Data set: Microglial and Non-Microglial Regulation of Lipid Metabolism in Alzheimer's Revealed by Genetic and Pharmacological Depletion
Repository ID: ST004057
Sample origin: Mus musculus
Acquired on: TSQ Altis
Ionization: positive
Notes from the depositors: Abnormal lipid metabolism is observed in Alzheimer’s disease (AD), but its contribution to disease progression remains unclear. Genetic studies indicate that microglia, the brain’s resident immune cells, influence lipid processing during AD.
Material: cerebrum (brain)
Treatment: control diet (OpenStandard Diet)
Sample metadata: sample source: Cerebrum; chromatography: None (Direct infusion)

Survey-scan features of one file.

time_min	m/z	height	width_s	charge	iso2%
0.88	913.9	5.9e5	37	-	-
0.88	667.4	3.9e5	11	-	-
0.88	965.9	3.6e5	14	1	-
0.88	916.2	2.4e5	12	-	-
0.88	921.0	2.3e5	13	-	-
0.88	602.6	2.0e5	5	-	-
0.88	642.8	1.3e5	31	-	-
0.90	964.4	3.1e5	14	-	-
0.90	729.2	2.8e5	15	-	-
0.90	745.2	2.7e5	5	-	-
0.90	961.6	2.7e5	25	-	-
0.90	971.6	2.5e5	28	-	-
0.90	917.9	2.4e5	27	-	-
0.90	983.0	2.1e5	14	-	-
0.90	891.3	2.0e5	19	-	-
0.90	926.3	1.9e5	8	-	-
0.90	879.1	1.9e5	10	-	-
0.90	919.9	1.9e5	14	-	-
0.90	659.9	1.6e5	11	-	-
0.90	606.4	1.5e5	40	-	-
0.91	707.3	3.4e5	10	-	-
0.91	828.2	3.0e5	6	-	-
0.91	955.2	2.4e5	25	-	-
0.91	880.2	2.4e5	10	1	-
0.91	977.5	2.3e5	21	-	-
0.91	923.3	2.1e5	13	-	-
0.91	650.8	1.5e5	19	-	-
0.92	710.8	7.3e5	7	-	-
0.92	618.5	3.9e5	5	-	-
0.92	981.4	3.4e5	22	-	-
0.92	980.7	3.2e5	12	-	-
0.92	872.7	3.1e5	51	1	-
0.92	928.0	3.0e5	36	-	-
0.92	619.5	2.7e5	16	-	-
0.92	886.2	2.5e5	7	-	-
0.92	957.2	2.2e5	19	-	-
0.92	871.1	2.1e5	9	-	-
0.94	749.9	4.7e5	10	-	-
0.94	687.2	2.5e5	12	-	-
0.94	666.5	2.1e5	42	-	-
0.94	602.1	1.5e5	14	-	-
0.94	626.8	1.3e5	10	-	-
0.95	884.4	2.7e5	26	-	-
0.95	858.3	2.2e5	6	-	-
0.95	667.8	1.7e5	7	-	-
0.95	656.6	1.6e5	16	-	-
0.96	711.4	5.3e5	22	-	-
0.96	627.3	3.2e5	11	-	-
0.96	910.8	2.4e5	25	-	-
0.96	974.2	2.2e5	5	-	-
0.96	945.4	2.2e5	10	-	-
0.96	684.8	1.3e5	5	-	-
0.96	607.8	1.2e5	21	-	-
0.98	896.1	3.0e5	21	-	-
0.98	614.2	2.9e5	4	-	-
0.98	615.4	2.8e5	14	-	-
0.98	971.1	2.7e5	7	-	-
0.98	904.8	2.4e5	16	-	-
0.98	936.0	2.3e5	23	-	-
0.98	922.7	2.3e5	6	-	-
0.99	893.5	5.4e5	9	-	-
0.99	730.9	3.1e5	5	-	-
0.99	900.3	2.9e5	13	-	-
0.99	934.0	2.2e5	14	-	-
0.99	852.2	2.2e5	7	-	-
0.99	975.6	2.1e5	10	-	-
0.99	670.0	1.9e5	6	-	-
0.99	641.1	1.7e5	32	-	-
0.99	621.8	1.3e5	4	-	-
1.00	890.7	5.1e5	8	-	-
1.00	889.5	4.5e5	4	-	-
1.00	828.9	3.6e5	12	-	-
1.00	897.8	3.5e5	10	-	-
1.00	866.4	3.1e5	10	1	-
1.00	912.4	3.0e5	18	-	-
1.00	997.4	2.6e5	25	-	-
1.00	892.1	2.5e5	20	-	-
1.00	715.8	2.4e5	21	-	-
1.00	990.4	2.2e5	26	-	-
1.00	975.0	2.0e5	7	-	-
1.00	617.8	1.8e5	25	-	-
1.00	615.8	1.7e5	13	-	-
1.02	847.6	4.8e5	71	-	-
1.02	938.4	3.1e5	18	-	-
1.02	937.7	2.6e5	9	-	-
1.02	925.5	2.5e5	11	-	-
1.02	982.8	2.2e5	8	-	-
1.02	643.3	1.6e5	22	-	-
1.03	672.2	5.1e5	3	-	-
1.03	823.8	3.9e5	11	-	-
1.03	998.8	3.5e5	34	-	-
1.03	952.4	3.2e5	6	-	-
1.03	689.3	3.0e5	13	-	-
1.03	964.5	2.6e5	13	-	-
1.03	944.0	2.3e5	10	-	-
1.03	920.3	2.1e5	13	-	-
1.03	641.5	1.8e5	11	-	-
1.03	946.2	1.6e5	7	-	-
1.03	600.8	1.3e5	9	-	-
1.04	978.7	2.8e5	25	-	-
1.04	881.1	2.4e5	38	-	-
1.04	872.3	1.8e5	7	-	-
1.04	665.8	1.4e5	4	-	-
1.06	746.6	1.3e6	48	-	-
1.06	875.2	2.7e5	34	-	-
1.06	942.0	2.2e5	7	-	-
1.06	874.0	2.0e5	18	-	-
1.06	644.0	1.5e5	22	-	-
1.06	637.9	1.5e5	22	-	-
1.06	664.1	1.4e5	24	-	-
1.07	968.4	3.2e5	15	-	-
1.07	668.4	2.9e5	6	-	-
1.07	874.4	2.8e5	15	-	-
1.07	934.4	2.7e5	10	-	-
1.07	967.6	2.6e5	38	-	-
1.07	905.3	2.3e5	18	-	-
1.08	778.9	6.9e5	7	-	-
1.08	711.6	5.1e5	6	-	-
1.08	869.8	2.9e5	8	-	-
1.08	911.8	2.6e5	7	-	-
1.08	989.2	2.5e5	12	-	-
1.08	615.2	2.2e5	49	-	-
1.08	977.8	2.0e5	7	-	-
1.08	649.7	1.9e5	20	-	-
1.10	624.7	4.2e5	4	-	-
1.10	997.9	2.9e5	17	-	-
1.10	825.0	2.7e5	6	-	-
1.10	939.5	2.6e5	4	-	-
1.10	935.0	2.4e5	38	-	-
1.10	689.5	2.0e5	3	-	-
1.11	907.2	3.4e5	28	1	-
1.11	855.9	3.1e5	10	-	-
1.11	718.6	3.0e5	26	-	-
1.11	826.2	2.6e5	10	-	-
1.11	857.4	2.5e5	20	-	-
1.11	889.1	2.2e5	6	-	-
1.11	648.2	1.9e5	18	-	-
1.11	923.1	1.8e5	10	-	-
1.11	627.5	1.7e5	12	-	-
1.11	657.1	1.4e5	5	-	-
1.12	687.6	3.2e5	19	-	-
1.12	691.7	2.8e5	9	-	-
1.12	920.6	2.4e5	6	1	-
1.12	886.3	2.3e5	9	-	-
1.12	951.1	2.3e5	6	-	-
1.12	976.2	2.3e5	51	-	-
1.12	636.9	1.7e5	8	-	-
1.12	642.0	1.4e5	6	-	-
1.12	650.5	1.3e5	7	-	-
1.14	882.5	2.9e5	19	-	-
1.14	971.3	2.8e5	35	-	-
1.14	898.0	2.8e5	9	-	-
1.14	930.6	2.7e5	47	-	-
1.14	952.4	2.6e5	16	1	-
1.14	918.5	2.6e5	14	-	-
1.14	875.5	2.4e5	22	-	-
1.14	980.9	2.2e5	17	-	-
1.15	878.6	3.8e5	59	-	-
1.15	953.0	3.5e5	32	-	-
1.15	876.5	3.3e5	20	1	-
1.15	875.8	2.8e5	6	-	-
1.15	948.9	2.5e5	21	-	-
1.15	978.2	2.4e5	26	-	-
1.15	983.8	2.4e5	10	-	-
1.15	924.5	2.4e5	5	-	-
1.15	884.8	2.4e5	26	-	-
1.15	719.3	2.3e5	8	-	-
1.15	928.6	2.1e5	28	-	-
1.16	918.2	4.0e5	6	-	-
1.16	824.3	3.9e5	5	-	-
1.16	897.4	3.4e5	9	-	-
1.16	943.9	2.7e5	9	-	-
1.16	916.2	2.6e5	24	-	-
1.16	950.0	2.6e5	11	-	-
1.16	939.8	2.3e5	6	-	-
1.16	645.2	2.2e5	19	-	-
1.16	641.6	1.7e5	7	-	-
1.18	669.4	5.2e5	20	-	-
1.18	899.8	4.5e5	7	-	-
1.18	929.5	2.5e5	36	-	-
1.18	865.2	2.5e5	6	-	-
1.18	627.0	1.8e5	10	-	-
1.18	626.1	1.7e5	34	-	-
1.18	609.0	1.5e5	26	-	-
1.19	691.4	6.0e5	34	-	-
1.19	892.5	3.2e5	14	-	-
1.19	727.4	3.1e5	20	-	-
1.19	948.1	2.2e5	6	-	-
1.19	967.8	2.0e5	10	-	-
1.19	668.1	1.8e5	4	-	-
1.20	603.1	2.2e5	14	-	-
1.20	963.9	2.2e5	9	-	-
1.20	671.7	1.3e5	4	-	-
1.20	665.9	1.1e5	6	-	-
1.22	859.9	2.7e5	18	-	-
1.23	653.3	5.2e5	7	-	-
1.23	887.6	3.6e5	10	-	-
1.23	992.6	2.8e5	32	-	-
1.23	951.6	2.7e5	47	-	-
1.23	720.1	2.6e5	20	-	-
1.23	994.2	2.5e5	16	-	-
1.23	973.2	2.4e5	31	-	-
1.23	910.0	2.2e5	22	-	-
1.23	691.7	2.2e5	17	-	-
1.23	828.1	2.1e5	5	-	-
1.23	993.2	1.9e5	22	-	-
1.23	620.4	1.5e5	18	-	-
1.24	883.0	2.7e5	5	-	-
1.24	958.2	2.5e5	23	-	-
1.24	927.9	2.5e5	19	-	-
1.24	956.5	2.5e5	49	-	-
1.24	728.9	2.0e5	14	-	-
1.24	716.2	1.8e5	7	-	-
1.26	988.7	2.7e5	15	1	-
1.26	905.7	2.5e5	36	-	-
1.26	610.3	2.4e5	6	-	-
1.26	853.0	2.1e5	11	-	-
1.26	660.0	1.8e5	20	-	-
1.27	710.5	9.9e5	43	1	-
1.27	749.4	7.8e5	7	-	-
1.27	871.2	3.6e5	18	-	-
1.27	718.6	2.9e5	21	-	-
1.27	926.2	2.5e5	14	-	-
1.27	654.8	2.4e5	11	-	-
1.27	961.9	2.3e5	18	-	-
1.27	983.2	2.1e5	19	-	-
1.27	964.2	2.1e5	4	-	-
1.27	880.3	2.0e5	11	-	-
1.27	678.1	1.8e5	19	-	-
1.27	636.4	1.6e5	38	-	-
1.27	620.1	1.3e5	8	-	-
1.28	730.6	5.9e5	55	-	-
1.28	925.7	3.1e5	25	-	-
1.28	994.8	2.8e5	43	-	-
1.28	862.1	2.7e5	18	-	-
1.28	910.6	2.7e5	17	-	-
1.28	984.2	2.3e5	25	-	-
1.28	889.1	1.5e5	6	-	-
1.30	721.6	3.0e5	14	-	-
1.30	924.4	2.8e5	24	-	-
1.30	883.7	2.7e5	47	-	-
1.30	626.6	1.9e5	6	-	-
1.30	635.0	1.2e5	6	-	-
1.31	674.8	6.6e5	6	-	-
1.31	897.7	4.1e5	14	-	-
1.31	640.5	3.8e5	4	-	-
1.31	863.6	3.4e5	16	-	-
1.31	853.8	2.9e5	8	-	-
1.31	931.1	2.9e5	22	1	-
1.31	969.7	2.6e5	17	-	-
1.31	922.6	2.6e5	17	-	-
1.31	985.2	2.5e5	34	-	-
1.31	651.2	2.4e5	26	-	-
1.31	688.0	2.4e5	14	-	-
1.31	923.9	2.3e5	16	-	-
1.31	883.2	2.3e5	22	-	-
1.31	875.8	2.3e5	3	-	-
1.31	609.4	1.7e5	7	-	-
1.32	749.8	4.1e5	4	-	-
1.32	745.4	3.8e5	38	-	-
1.32	659.5	3.2e5	11	-	-
1.32	894.9	2.9e5	21	-	-
1.32	885.6	2.6e5	34	-	-
1.32	687.3	2.6e5	12	-	-
1.32	904.3	2.6e5	14	1	-
1.32	903.1	2.4e5	26	-	-
1.32	667.1	2.1e5	6	-	-
1.32	658.4	2.1e5	11	-	-
1.32	872.3	1.6e5	6	-	-
1.32	643.4	1.5e5	36	-	-
1.34	870.2	3.3e5	7	-	-
1.34	896.3	2.8e5	7	-	-
1.34	926.6	2.3e5	7	-	-
1.34	946.9	2.2e5	8	-	-
1.34	912.0	2.2e5	3	-	-
1.34	939.2	2.0e5	8	-	-
1.34	618.6	1.8e5	9	-	-
1.34	642.9	1.4e5	12	-	-
1.35	751.8	3.1e5	9	-	-
1.35	970.3	2.8e5	25	-	-
1.35	939.5	2.7e5	18	-	-
1.35	994.2	2.7e5	25	1	-
1.35	629.2	2.7e5	23	-	-
1.35	977.8	2.4e5	19	-	-
1.35	658.9	2.1e5	7	-	-
1.35	615.9	1.8e5	23	-	-
1.36	940.5	3.4e5	14	-	-
1.36	961.4	2.4e5	24	-	-
1.36	987.5	2.3e5	10	-	-
1.36	956.8	2.2e5	6	-	-
1.36	938.0	2.0e5	14	-	-
1.36	997.9	1.8e5	7	-	-
1.36	657.1	1.7e5	14	-	-
1.36	638.8	1.5e5	12	-	-
1.38	729.5	2.6e5	31	-	-
1.38	974.3	2.5e5	34	-	-
1.38	962.6	2.4e5	34	-	-
1.38	893.0	1.9e5	9	-	-
1.39	712.7	4.9e5	6	-	-
1.39	727.6	3.3e5	51	-	-
1.39	895.3	3.2e5	17	-	-
1.39	689.8	2.5e5	14	-	-
1.39	661.2	2.2e5	14	-	-
1.39	666.5	1.5e5	21	-	-
1.39	658.0	1.5e5	8	-	-
1.40	656.4	3.1e5	6	-	-
1.40	971.8	2.6e5	6	-	-
1.40	951.8	2.6e5	8	-	-
1.40	902.5	2.5e5	42	-	-
1.40	609.8	1.3e5	21	-	-
1.42	867.7	4.6e5	8	-	-
1.42	827.9	3.3e5	6	-	-
1.42	688.8	3.2e5	24	-	-
1.42	858.2	2.9e5	8	-	-
1.42	995.7	2.6e5	10	-	-
1.42	965.3	2.6e5	10	-	-
1.42	986.2	2.4e5	13	-	-
1.42	969.1	2.4e5	34	-	-
1.42	959.7	2.3e5	40	-	-
1.42	988.5	2.1e5	11	-	-
1.42	639.1	2.1e5	11	-	-
1.42	616.9	2.0e5	23	-	-
1.42	644.5	1.9e5	22	-	-
1.42	628.1	1.6e5	41	-	-
1.42	655.9	1.5e5	22	-	-
1.42	614.0	1.4e5	5	-	-
1.43	629.6	3.7e5	8	-	-
1.43	917.4	2.9e5	31	-	-
1.43	915.4	2.9e5	20	-	-
1.43	908.0	2.6e5	22	-	-
1.43	615.5	2.5e5	5	-	-
1.43	919.9	2.3e5	9	-	-
1.43	999.4	2.1e5	19	-	-
1.43	618.3	1.6e5	12	-	-
1.44	894.6	4.5e5	6	-	-
1.44	716.9	3.6e5	11	-	-
1.44	881.7	2.8e5	37	1	-
1.44	688.3	2.7e5	14	-	-
1.44	990.9	2.7e5	22	-	-
1.44	876.2	2.4e5	8	-	-
1.44	645.2	2.0e5	4	-	-
1.44	664.1	1.4e5	10	-	-
1.46	933.4	3.3e5	14	-	-
1.46	901.6	2.5e5	18	-	-
1.46	859.1	2.3e5	36	-	-
1.47	938.6	3.2e5	12	-	-
1.47	937.4	3.1e5	38	-	-
1.47	707.1	2.9e5	17	-	-
1.47	982.6	2.5e5	18	-	-
1.47	729.7	2.3e5	23	-	-
1.47	625.9	2.3e5	11	-	-
1.47	891.0	2.1e5	20	-	-
1.47	605.0	1.9e5	10	-	-
1.48	710.9	6.0e5	10	1	-
1.48	726.7	3.5e5	23	-	-
1.48	685.4	2.6e5	22	1	-
1.48	677.5	2.6e5	26	-	-
1.48	878.9	2.5e5	8	-	-
1.48	998.3	2.3e5	37	-	-
1.48	601.8	2.1e5	13	-	-
1.50	663.4	3.4e5	12	-	-
1.50	949.6	2.7e5	14	-	-
1.50	662.5	2.7e5	20	-	-
1.50	684.9	1.7e5	22	-	-
1.51	750.8	5.5e5	20	-	-
1.51	906.5	3.0e5	22	-	-
1.51	867.5	2.7e5	17	-	-
1.51	623.8	2.3e5	6	-	-
1.51	706.7	2.3e5	10	-	-
1.51	992.0	2.0e5	14	-	-
1.51	932.1	1.9e5	11	-	-
1.51	644.1	1.1e5	14	-	-
1.52	830.3	4.5e5	4	-	-
1.52	897.4	3.9e5	22	-	-
1.52	885.8	2.9e5	20	-	-
1.52	976.8	2.7e5	15	-	-
1.52	943.2	2.1e5	8	-	-
1.54	648.7	2.7e5	29	-	-
1.54	920.6	2.5e5	27	-	-
1.54	922.9	2.1e5	5	-	-
1.54	958.0	2.1e5	12	-	-
1.54	718.3	2.1e5	3	-	-
1.54	652.7	1.9e5	16	-	-
1.54	878.1	1.9e5	6	-	-
1.54	619.4	1.9e5	17	-	-
1.54	626.4	1.5e5	9	-	-
1.55	975.8	2.5e5	22	-	-
1.55	613.2	2.3e5	8	-	-
1.55	999.1	2.2e5	4	-	-
1.56	852.7	6.0e5	22	-	-
1.56	871.7	3.4e5	49	-	-
1.56	831.0	2.7e5	9	-	-
1.56	970.0	2.7e5	10	-	-
1.56	884.9	2.6e5	9	-	-
1.56	927.9	2.4e5	15	-	-
1.56	955.3	2.1e5	21	-	-
1.56	906.1	1.8e5	10	-	-
1.58	716.5	2.8e5	21	-	-
1.58	901.5	2.8e5	11	-	-
1.58	957.1	2.3e5	34	-	-
